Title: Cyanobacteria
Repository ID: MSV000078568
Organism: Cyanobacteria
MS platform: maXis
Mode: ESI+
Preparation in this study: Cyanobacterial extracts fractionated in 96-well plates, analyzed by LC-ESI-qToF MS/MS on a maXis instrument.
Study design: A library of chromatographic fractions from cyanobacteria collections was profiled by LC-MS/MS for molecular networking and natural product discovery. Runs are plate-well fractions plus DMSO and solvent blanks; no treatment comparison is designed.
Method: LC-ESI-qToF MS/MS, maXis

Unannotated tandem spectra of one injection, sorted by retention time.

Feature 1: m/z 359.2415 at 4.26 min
**Moderate** 356.9219 / 345.3752 / 339.1303 / 320.1710 / 313.6727 / 313.1583 / 299.1454 / 288.1397 / 249.9979 / 243.1036 / 240.1122 / 230.1088 / 208.1366 / 200.9831 / 159.1138 / 144.8827 / 133.0677
**Intense** 359.2397

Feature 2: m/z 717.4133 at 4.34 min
**Faint** 687.3914 / 686.3881 / 656.3646 / 636.3412 / 635.3387 / 570.3613 / 477.2636 / 409.1544 / 379.1924 / 337.2025 / 313.1497 / 288.1463
**Moderate** 715.3485 / 685.3771 / 489.1116 / 369.1669 / 142.9378
**Intense** 717.4075

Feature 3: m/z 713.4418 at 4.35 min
**Moderate** 655.3720 / 653.3610 / 571.3515 / 570.3427 / 493.2656 / 355.2427 / 262.8852 / 239.1415
**Intense** 686.3898 / 685.3759 / 649.3849 / 490.1100 / 477.2688 / 370.1782 / 369.1678 / 259.1023 / 144.9307 / 142.9385

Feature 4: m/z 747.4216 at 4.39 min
**Moderate** 717.4064 / 710.3303 / 670.3522 / 668.3680 / 667.3707 / 649.3586 / 635.3378 / 617.3950 / 617.3611 / 467.2400 / 457.2397 / 441.2319 / 370.1736 / 274.8749
**Intense** 709.3261 / 669.3474 / 369.1761 / 357.1791

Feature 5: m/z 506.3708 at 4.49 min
**Moderate** 467.2404 / 432.2771 / 431.1225 / 403.1674 / 400.0363 / 399.8811 / 369.1700 / 346.6639 / 342.2643 / 340.3669 / 308.2924 / 305.1378 / 263.1125 / 191.0636 / 165.1300 / 131.0907
**Intense** 506.3643 / 344.3159

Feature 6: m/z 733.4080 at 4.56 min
**Faint** 715.3823 / 653.3480 / 650.3895 / 649.3781 / 507.2815 / 437.2388 / 429.2322 / 397.2032 / 385.2038 / 370.1786 / 369.1786 / 327.1635 / 273.1188 / 245.0867 / 226.9524
**Moderate** 731.4136 / 441.2329
**Intense** 733.4021

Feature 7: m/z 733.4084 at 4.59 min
**Faint** 715.3879 / 685.3911 / 650.3668 / 649.3859 / 508.2823 / 507.2767 / 467.2485 / 444.2155 / 441.2341 / 429.2318 / 427.2188 / 370.1798 / 355.1950 / 353.1865
**Moderate** 731.4222 / 397.2104 / 369.1749
**Intense** 733.4033

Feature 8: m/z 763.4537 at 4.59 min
**Moderate** 731.4268 / 718.4181 / 717.4103 / 687.4025 / 685.3767 / 683.3623 / 667.3754 / 653.3589 / 651.3852 / 650.3708 / 616.3892 / 570.3412 / 525.3166 / 523.3046 / 481.2978 / 477.2691 / 302.1669
**Intense** 763.4489

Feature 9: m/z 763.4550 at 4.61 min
**Faint** 761.3925 / 732.4169 / 718.4201 / 717.4041 / 686.3772 / 683.3648 / 653.3495 / 649.3547 / 629.3740 / 570.3536 / 478.2658 / 477.2693 / 381.2498 / 273.1121
**Moderate** 731.4177 / 687.3939 / 685.3790
**Intense** 763.4496

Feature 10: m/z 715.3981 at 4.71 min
**Moderate** 687.4065 / 685.3683 / 683.3505 / 641.0669 / 637.3611 / 514.3309 / 491.2454 / 371.2051 / 369.1718 / 311.1759 / 209.1172 / 195.1134 / 182.1112 / 159.1160 / 155.0388 / 142.9369 / 129.0736
**Intense** 715.3906

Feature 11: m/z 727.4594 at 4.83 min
**Intense** 701.4221 / 699.3964 / 653.3610 / 651.3313 / 650.3604 / 649.3613 / 627.3865 / 618.1595 / 477.2659 / 464.2798 / 377.2376 / 235.1010 / 211.1480 / 195.0123 / 181.1107 / 173.1275 / 161.1008 / 159.1121

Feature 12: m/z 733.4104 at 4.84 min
**Faint** 493.2603
**Moderate** 701.3979 / 699.3953 / 653.3488 / 441.2357 / 369.1802
**Intense** 733.4043 / 731.4222

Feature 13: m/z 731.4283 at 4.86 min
**Faint** 715.4120 / 713.3992 / 700.3939 / 699.3981 / 669.3947 / 653.3584 / 650.3647 / 649.3627 / 552.3591 / 507.2785 / 491.2875 / 441.2315 / 354.1974 / 327.1635 / 301.1565 / 155.0429
**Moderate** 493.2671
**Intense** 731.4230

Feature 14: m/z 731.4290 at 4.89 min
**Faint** 715.3730 / 699.3931 / 653.3498 / 651.3730 / 632.3600 / 629.3752 / 477.2686 / 430.2366 / 397.2121 / 369.1816 / 327.1531 / 281.1124 / 193.0576
**Moderate** 650.3516 / 649.3591 / 493.2686 / 427.2254
**Intense** 731.4205

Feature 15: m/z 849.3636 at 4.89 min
**Moderate** 685.3453 / 637.2874 / 595.1976 / 545.2059 / 543.1780 / 531.1712 / 507.2925 / 501.1486 / 499.1442 / 471.1213 / 463.0299 / 459.2900 / 455.1115 / 435.1945 / 403.0811 / 393.2100 / 142.9382
**Intense** 849.3556

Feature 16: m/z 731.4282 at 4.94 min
**Moderate** 701.3493 / 699.3917 / 685.3888 / 653.5954 / 652.3715 / 649.3608 / 628.3160 / 601.3320 / 595.3340 / 477.2759 / 427.2120 / 353.1796 / 351.2057 / 301.1559 / 249.1177
**Intense** 731.4224 / 651.3709 / 369.1764

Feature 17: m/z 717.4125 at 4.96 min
**Moderate** 715.3984 / 687.3903 / 685.3798 / 651.8259 / 644.0795 / 630.6982 / 589.9219 / 587.7582 / 586.0128 / 570.3490 / 449.8743 / 428.8368 / 372.1983 / 271.1669 / 259.1116 / 253.0917 / 219.0763
**Intense** 717.4087

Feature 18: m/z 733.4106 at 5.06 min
**Moderate** 701.4074 / 699.3869 / 655.3524 / 654.3634 / 653.3531 / 652.3791 / 651.3742 / 613.3714 / 477.2693 / 441.2443 / 415.9798 / 369.1730 / 367.1555 / 305.2418 / 282.1773 / 277.1282
**Intense** 733.4030 / 731.4196

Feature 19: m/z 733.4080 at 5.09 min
**Moderate** 713.4113 / 701.4101 / 654.3498 / 653.3547 / 652.3844 / 650.3862 / 563.3355 / 441.2323 / 429.2340 / 425.2345 / 379.2467 / 207.0784 / 169.0999 / 155.0387 / 121.0977
**Intense** 733.4048 / 731.4249 / 651.3802

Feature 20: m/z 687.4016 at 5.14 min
**Moderate** 657.3930 / 656.3660 / 655.3666 / 647.2700 / 625.3650 / 607.3449 / 595.2072 / 558.7292 / 546.5179 / 526.3582 / 508.3684 / 310.0243 / 259.0600 / 190.1703 / 182.9905 / 180.0996 / 145.1034
**Intense** 687.3937

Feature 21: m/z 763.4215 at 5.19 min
**Intense** 761.3914 / 745.3891 / 685.3821 / 684.3736 / 683.3704 / 653.3440 / 537.2833 / 446.2347 / 445.2285 / 443.2099 / 424.8885 / 415.2281 / 357.1398 / 288.9234 / 255.1696 / 197.0840 / 153.0319 / 134.1112

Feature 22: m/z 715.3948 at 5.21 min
**Moderate** 687.3989 / 685.3892 / 589.2113 / 564.3185 / 545.2576 / 544.3239 / 529.0986 / 525.2462 / 494.8585 / 493.2525 / 425.2363 / 309.1035 / 259.1371 / 209.1256 / 145.0930 / 142.0484 / 130.0717
**Intense** 715.3904

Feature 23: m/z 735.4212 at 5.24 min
**Moderate** 731.4288 / 707.4165 / 703.3906 / 696.5481 / 654.3469 / 604.3422 / 468.2530 / 467.6717 / 441.2342 / 373.2536 / 371.1851 / 213.1222 / 200.1037 / 155.0379 / 105.0685
**Intense** 735.4158 / 733.4058 / 732.4310

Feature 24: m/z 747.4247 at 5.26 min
**Faint** 745.3892 / 730.4119 / 729.4068 / 717.4041 / 667.3705 / 649.3608 / 595.3024 / 441.2344 / 429.2357 / 428.2139 / 427.2166 / 399.2212 / 397.2074 / 367.1932 / 341.1692 / 260.1099
**Moderate** 369.1770
**Intense** 747.4183

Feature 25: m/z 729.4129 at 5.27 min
**Moderate** 712.4005 / 700.3930 / 698.3670 / 697.3810 / 493.2848 / 491.2489 / 487.9180 / 475.2508 / 445.1287 / 397.2105 / 385.2078 / 342.1789 / 334.2364 / 301.1487 / 245.1157 / 212.1469 / 122.1012
**Intense** 729.4044

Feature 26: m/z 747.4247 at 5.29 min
**Faint** 745.3935 / 729.4031 / 715.3965 / 669.3594 / 595.2941 / 441.2328 / 429.2333 / 398.2141 / 397.2086 / 379.2077 / 370.1808 / 369.1787 / 345.1342 / 341.1724 / 289.1522 / 277.1082 / 155.0405
**Intense** 747.4195

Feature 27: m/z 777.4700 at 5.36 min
**Faint** 748.4510 / 746.4300 / 745.4355 / 732.4213 / 708.9895 / 701.4023 / 701.3636 / 700.3914 / 670.3504 / 669.3828 / 667.3642 / 601.3952 / 524.2338 / 523.3119 / 245.1158
**Moderate** 731.4216 / 699.3932
**Intense** 777.4630

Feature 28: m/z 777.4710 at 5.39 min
**Faint** 746.4393 / 745.4406 / 732.4218 / 715.4285 / 703.3759 / 702.4163 / 701.3969 / 700.4044 / 699.3950 / 671.3669 / 670.3631 / 669.3636 / 616.3963 / 523.3127 / 477.2758 / 259.1028
**Moderate** 731.4242
**Intense** 777.4664

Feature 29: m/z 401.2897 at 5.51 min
**Moderate** 399.2781 / 386.1226 / 378.6577 / 370.6867 / 358.1495 / 356.6888 / 350.2005 / 345.2605 / 333.3674 / 332.4088 / 331.0276 / 326.0132 / 313.1653 / 283.1244 / 231.1486 / 140.9593 / 119.0866
**Intense** 401.2856

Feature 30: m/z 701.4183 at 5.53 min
**Faint** 670.3918 / 648.7395 / 640.3817 / 627.2855 / 578.7498 / 573.1612 / 547.1832 / 477.2643 / 462.2790 / 369.1727 / 315.2256 / 297.1143 / 271.1831 / 209.0852 / 139.0423
**Moderate** 699.3972 / 669.3841
**Intense** 701.4136

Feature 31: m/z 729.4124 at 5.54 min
**Moderate** 703.4213 / 702.4119 / 701.4046 / 700.3999 / 699.4028 / 669.3813 / 651.3755 / 619.4071 / 616.3792 / 477.2869 / 411.2236 / 327.1584 / 313.1477 / 277.1173 / 259.1019 / 211.1436 / 146.1049
**Intense** 729.4073

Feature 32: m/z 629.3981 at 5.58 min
**Moderate** 626.3759 / 516.3326 / 514.3669 / 497.3372 / 351.2253 / 337.2145 / 291.2086 / 209.1302 / 195.1167 / 173.1328 / 171.1208 / 159.0811 / 141.0672
**Intense** 629.3925 / 211.1459 / 161.1323 / 159.1149 / 133.1020

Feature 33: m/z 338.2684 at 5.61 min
**Faint** 322.1469 / 317.0632 / 313.1730 / 309.1033 / 304.3139 / 301.2144 / 292.9469 / 276.0655 / 251.1289 / 219.1321 / 197.1275 / 179.1073 / 177.9213 / 147.1146
**Moderate** 306.1639 / 279.1297 / 225.1121
**Intense** 338.2652

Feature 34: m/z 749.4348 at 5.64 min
**Moderate** 717.4122 / 685.3917 / 667.3652 / 649.3650 / 643.4928 / 441.2364 / 399.2104 / 369.2165 / 345.1261 / 299.2038 / 261.1175 / 241.0770 / 211.0644 / 197.0241 / 173.1362 / 167.0397
**Intense** 749.4318 / 747.4180

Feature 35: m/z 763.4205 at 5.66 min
**Moderate** 720.2743 / 718.4006 / 684.4123 / 608.3851 / 463.2785 / 347.2046 / 227.0903 / 109.0678 / 95.0492
**Intense** 761.4299 / 685.3864 / 684.3715 / 683.3467 / 653.3466 / 631.3754 / 630.3721 / 369.1785 / 338.2652

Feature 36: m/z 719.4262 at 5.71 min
**Faint** 716.4123 / 715.4113 / 685.3857 / 568.3571 / 477.2706 / 367.1949 / 288.1376
**Moderate** 687.3928
**Intense** 719.4214 / 717.4094

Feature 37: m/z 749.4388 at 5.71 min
**Moderate** 718.4058 / 717.4012 / 715.3995 / 668.3704 / 667.3695 / 621.3661 / 545.3418 / 529.3179 / 511.2740 / 477.2954 / 443.2250 / 400.1935 / 321.1350 / 294.1185 / 155.0396
**Intense** 749.4324 / 747.4226 / 211.0678

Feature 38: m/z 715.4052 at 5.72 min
**Intense** 715.4080 / 701.4301 / 699.3989 / 689.4122 / 687.4004 / 685.3832 / 683.4070 / 633.3935 / 599.3828 / 478.2668 / 477.2706 / 383.2009 / 379.1967 / 369.1786 / 327.1718 / 273.1141 / 259.1062 / 235.0889

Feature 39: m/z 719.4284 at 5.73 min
**Faint** 716.4297 / 715.4199 / 688.3973 / 685.3754 / 626.4019 / 600.3843 / 477.2697 / 366.1900
**Moderate** 687.3990 / 625.3855 / 599.3823
**Intense** 719.4218 / 717.4056

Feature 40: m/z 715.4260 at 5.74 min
**Intense** 715.4265 / 687.3972 / 685.3807 / 657.3914 / 655.3828 / 625.3929 / 602.3773 / 600.3970 / 599.3817 / 593.3735 / 567.3531 / 493.2995 / 477.2671 / 461.2757 / 397.2147 / 369.1824 / 313.1507 / 259.1065

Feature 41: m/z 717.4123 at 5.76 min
**Faint** 699.3824 / 689.4002 / 686.3870 / 625.3990 / 600.3726 / 572.3595 / 478.2696 / 420.2576 / 337.1832 / 288.1414 / 245.1098
**Moderate** 715.4297 / 688.3925 / 687.3911 / 685.3827 / 567.3594 / 477.2659
**Intense** 717.4059

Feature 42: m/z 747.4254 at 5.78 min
**Moderate** 745.4022 / 718.4662 / 717.3954 / 671.3639 / 670.3703 / 669.3519 / 668.3747 / 667.3694 / 661.7115 / 597.2396 / 441.2213 / 429.2387 / 397.2071 / 369.1763 / 288.1401 / 285.1242 / 273.1339
**Intense** 747.4211

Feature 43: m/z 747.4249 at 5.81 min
**Moderate** 745.4032 / 729.4349 / 715.4123 / 687.7822 / 670.3511 / 669.4183 / 669.3580 / 667.3636 / 649.3542 / 525.2952 / 481.2863 / 401.1992 / 373.1719 / 341.1696 / 289.1508 / 231.1153 / 71.9133
**Intense** 747.4207

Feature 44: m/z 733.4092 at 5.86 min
**Faint** 730.3978 / 701.3804 / 700.4028 / 699.3977 / 369.1747
**Intense** 733.4030 / 731.4222

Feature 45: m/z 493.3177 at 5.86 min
**Moderate** 477.2899 / 460.2083 / 443.3068 / 439.3129 / 433.8427 / 410.8649 / 407.1616 / 406.1702 / 383.1484 / 373.1589 / 370.1430 / 355.1495 / 324.7783 / 248.0100 / 241.0725 / 228.9420 / 172.0921
**Intense** 493.3115

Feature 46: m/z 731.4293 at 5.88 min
**Faint** 729.4089 / 702.4081 / 701.4117 / 700.3984 / 699.3970 / 671.3989 / 669.3781 / 667.3731 / 584.3704 / 494.2804 / 493.2640 / 463.2815 / 397.2084 / 369.1768 / 353.1820 / 349.2255 / 155.0417
**Intense** 731.4236

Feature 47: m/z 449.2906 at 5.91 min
**Moderate** 447.3958 / 429.3567 / 421.2051 / 390.6891 / 387.1760 / 373.1631 / 334.8596 / 330.8688 / 313.1377 / 289.7032 / 277.0061 / 205.2012 / 186.0840 / 180.9852 / 150.1358 / 97.0351 / 91.0504
**Intense** 449.2865

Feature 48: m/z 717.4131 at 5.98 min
**Faint** 687.3989 / 686.3889 / 641.3861 / 641.2097 / 635.3422 / 620.1768 / 593.3192 / 523.5200 / 507.2897 / 220.8127 / 176.0867
**Moderate** 715.3876 / 688.3881 / 685.3761 / 478.2709 / 477.2781 / 367.1997
**Intense** 717.4087

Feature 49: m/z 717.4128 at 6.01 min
**Faint** 715.3371 / 713.4453 / 686.3814 / 685.3794 / 669.3799 / 655.3702 / 478.2855 / 378.2474 / 377.0213 / 315.1560 / 211.1539
**Moderate** 715.3929 / 714.4193 / 713.4065 / 688.4234 / 687.3884 / 477.2669
**Intense** 717.4072

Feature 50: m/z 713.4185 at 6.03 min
**Intense** 713.4138 / 699.3770 / 687.3858 / 685.3806 / 681.3801 / 655.3690 / 570.3563 / 478.2710 / 477.2791 / 475.2604 / 427.0619 / 371.1573 / 369.1824 / 259.1018 / 243.1132 / 240.1431 / 143.0750 / 133.0944

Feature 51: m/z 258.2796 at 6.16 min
**Moderate** 256.2972 / 252.9518 / 240.2787 / 234.9394 / 232.9251 / 229.1285 / 220.9034 / 214.1053 / 207.9097 / 207.1728 / 199.1615 / 198.9060 / 151.1077 / 137.1034 / 135.0533 / 111.0766 / 109.0969
**Intense** 258.2772

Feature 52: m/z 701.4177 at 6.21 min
**Moderate** 699.3986 / 699.0764 / 684.4307 / 670.3986 / 669.3871 / 643.3817 / 623.3442 / 613.2697 / 607.5262 / 601.7365 / 589.2779 / 563.3633 / 553.3552 / 522.4026 / 371.1642 / 355.1865 / 237.1769
**Intense** 701.4081

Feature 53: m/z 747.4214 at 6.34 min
**Moderate** 745.4277 / 702.0682 / 670.3826 / 669.3807 / 667.3629 / 638.3552 / 637.3501 / 624.2852 / 615.3680 / 576.8019 / 493.2605 / 470.3607 / 398.0951 / 397.0884 / 229.0861 / 211.0668 / 177.0990
**Intense** 747.4124

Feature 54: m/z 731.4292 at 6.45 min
**Moderate** 729.4479 / 728.4688 / 727.4515 / 701.4017 / 700.4086 / 699.3890 / 673.3790 / 651.3835 / 617.3990 / 601.3514 / 507.2841 / 477.2737 / 467.2672 / 463.2772 / 367.2079 / 301.6776 / 211.0754
**Intense** 731.4266

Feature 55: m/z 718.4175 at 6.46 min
**Faint** 554.3206 / 537.3253 / 313.1504
**Moderate** 718.4143 / 716.3846 / 715.3954 / 640.3709 / 639.3637 / 619.3481 / 593.3696 / 585.3611 / 553.3234 / 538.3067 / 531.2881 / 367.2033 / 289.1548
**Intense** 638.3647 / 637.3617

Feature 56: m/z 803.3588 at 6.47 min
**Faint** 772.3508 / 735.2892 / 723.4018 / 693.3819 / 661.3611 / 659.3432 / 652.3707 / 629.3144 / 595.2420 / 555.3616 / 469.2314 / 469.1333 / 351.1660 / 349.0421
**Moderate** 771.3240 / 651.3790 / 142.9380
**Intense** 803.3511

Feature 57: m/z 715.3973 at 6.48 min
**Faint** 593.3688 / 585.3560 / 537.3042
**Moderate** 715.3954 / 639.3705
**Intense** 638.3649 / 637.3601

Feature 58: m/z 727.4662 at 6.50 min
**Moderate** 663.7501 / 651.3647 / 649.3569 / 648.4088 / 647.4075 / 615.3734 / 603.3982 / 597.3606 / 549.3691 / 517.3617 / 419.1808 / 235.1313 / 198.9819 / 160.1165 / 145.1010 / 97.1134 / 95.8875
**Intense** 727.4575

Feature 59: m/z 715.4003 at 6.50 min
**Faint** 619.3436 / 607.3491
**Moderate** 715.3967 / 639.3712 / 593.3724 / 531.2797
**Intense** 638.3652 / 637.3592

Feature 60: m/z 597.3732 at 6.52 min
**Moderate** 597.3734 / 595.3063 / 595.2600 / 542.8802 / 469.2998 / 392.6656 / 374.2012 / 367.1433 / 355.2091 / 302.1581 / 210.9716 / 193.1046 / 159.1169 / 154.0258 / 144.9379 / 143.0829 / 116.0394
**Intense** 595.3780

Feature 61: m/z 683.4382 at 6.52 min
**Faint** 599.6245 / 590.8450 / 585.3233 / 585.1981 / 577.2806 / 413.2886 / 397.1019 / 298.0241 / 238.1147 / 238.0536 / 196.1200 / 174.9366 / 172.0998 / 172.0737 / 129.0905 / 121.0319 / 98.0689
**Intense** 683.4334

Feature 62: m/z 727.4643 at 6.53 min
**Moderate** 700.3950 / 651.3752 / 629.3952 / 597.3652 / 584.3642 / 487.2895 / 484.3239 / 353.1789 / 314.2016 / 275.0941 / 183.1117 / 161.0924 / 145.1000
**Intense** 727.4588 / 647.3951 / 616.3751 / 615.3818 / 515.3461

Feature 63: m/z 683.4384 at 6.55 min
**Moderate** 681.3249 / 632.3583 / 583.2403 / 569.1323 / 559.2658 / 419.2133 / 413.1916 / 394.3279 / 371.1697 / 369.2205 / 289.1440 / 287.1371 / 276.1747 / 245.0878 / 207.0898 / 175.1078 / 91.0503
**Intense** 683.4319

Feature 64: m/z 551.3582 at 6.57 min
**Moderate** 549.2974 / 537.3146 / 532.4049 / 481.6869 / 469.3306 / 465.2355 / 436.2755 / 411.3048 / 410.8326 / 372.1754 / 352.1589 / 297.0780 / 212.1095 / 211.0817 / 185.0779 / 178.9984 / 156.0740
**Intense** 551.3546

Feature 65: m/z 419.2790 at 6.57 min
**Moderate** 400.3399 / 399.3228 / 399.2842 / 382.3176 / 379.2352 / 347.1866 / 247.1676 / 241.1560 / 235.0627 / 225.1632 / 181.0936 / 171.1196 / 171.0754 / 155.0330 / 151.1104 / 117.0710 / 111.0789
**Intense** 419.2755

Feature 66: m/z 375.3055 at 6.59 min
**Moderate** 371.1969 / 362.1302 / 348.6754 / 335.6867 / 335.1654 / 303.1454 / 273.1305 / 271.1371 / 251.1775 / 250.1683 / 249.1583 / 243.1196 / 235.1452 / 214.0561 / 171.1219 / 119.0867 / 105.0829
**Intense** 375.3033

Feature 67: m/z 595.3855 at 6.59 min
**Faint** 592.4677 / 592.4193 / 592.3289 / 587.2664 / 509.2692 / 437.3072 / 419.9925 / 377.7058 / 342.8722 / 342.6658 / 331.1909 / 286.1468 / 225.1752 / 201.1555 / 171.0603 / 145.0997
**Moderate** 331.1629
**Intense** 595.3799

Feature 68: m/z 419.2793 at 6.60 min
**Faint** 417.3332 / 400.3350 / 399.3195 / 372.7285 / 354.8759 / 353.1532 / 351.0692 / 348.1850 / 313.7295 / 291.1921 / 221.1286 / 208.2114 / 143.0847
**Moderate** 381.3429 / 353.3103 / 333.1243 / 210.0968
**Intense** 419.2770

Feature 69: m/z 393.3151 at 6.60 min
**Moderate** 393.3152 / 377.3037 / 267.1775 / 259.1021 / 252.1804 / 251.1781 / 249.1614 / 235.1425 / 222.1385 / 210.1338 / 209.1339 / 182.1087 / 171.1145 / 168.0638 / 161.0975 / 125.1258
**Intense** 376.3082 / 375.3031

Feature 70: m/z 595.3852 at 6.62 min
**Faint** 593.4266 / 593.3034 / 552.2183 / 459.2050 / 422.3039 / 421.2820 / 391.2511 / 374.1936 / 370.3265 / 359.1891 / 303.1418 / 243.1162 / 199.0886 / 173.0935 / 142.0958 / 127.0364 / 121.0670
**Intense** 595.3792

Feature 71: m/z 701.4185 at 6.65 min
**Faint** 625.3970 / 554.3637 / 366.1858 / 299.1349 / 158.1060
**Moderate** 671.3856 / 670.3839 / 669.3911 / 637.3536 / 492.2921 / 478.2779 / 461.2796 / 288.1434 / 273.1135 / 259.1040 / 247.0984 / 147.1097
**Intense** 701.4123

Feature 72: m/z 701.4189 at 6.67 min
**Faint** 672.4024 / 642.3732 / 523.3472 / 366.1872 / 351.1673 / 299.1327 / 208.0792
**Moderate** 671.3813 / 670.3877 / 669.3886 / 554.3577 / 492.2884 / 477.2654 / 461.2744 / 327.1628 / 273.1231 / 155.0407
**Intense** 701.4129

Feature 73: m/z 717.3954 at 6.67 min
**Moderate** 715.4268 / 698.4360 / 639.3646 / 619.3459 / 593.3666 / 538.2994 / 537.3286 / 531.2857 / 506.2626 / 460.2936 / 460.2610 / 345.1756 / 295.1247 / 264.0399 / 145.1035
**Intense** 717.3948 / 638.3615 / 637.3596

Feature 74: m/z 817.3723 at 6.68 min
**Moderate** 801.5238 / 785.3516 / 754.3117 / 753.3255 / 709.4511 / 705.4436 / 673.2972 / 666.3895 / 665.3840 / 633.3652 / 590.3474 / 563.2079 / 558.3315 / 469.1292 / 266.9684 / 138.0350
**Intense** 817.3666 / 142.9399
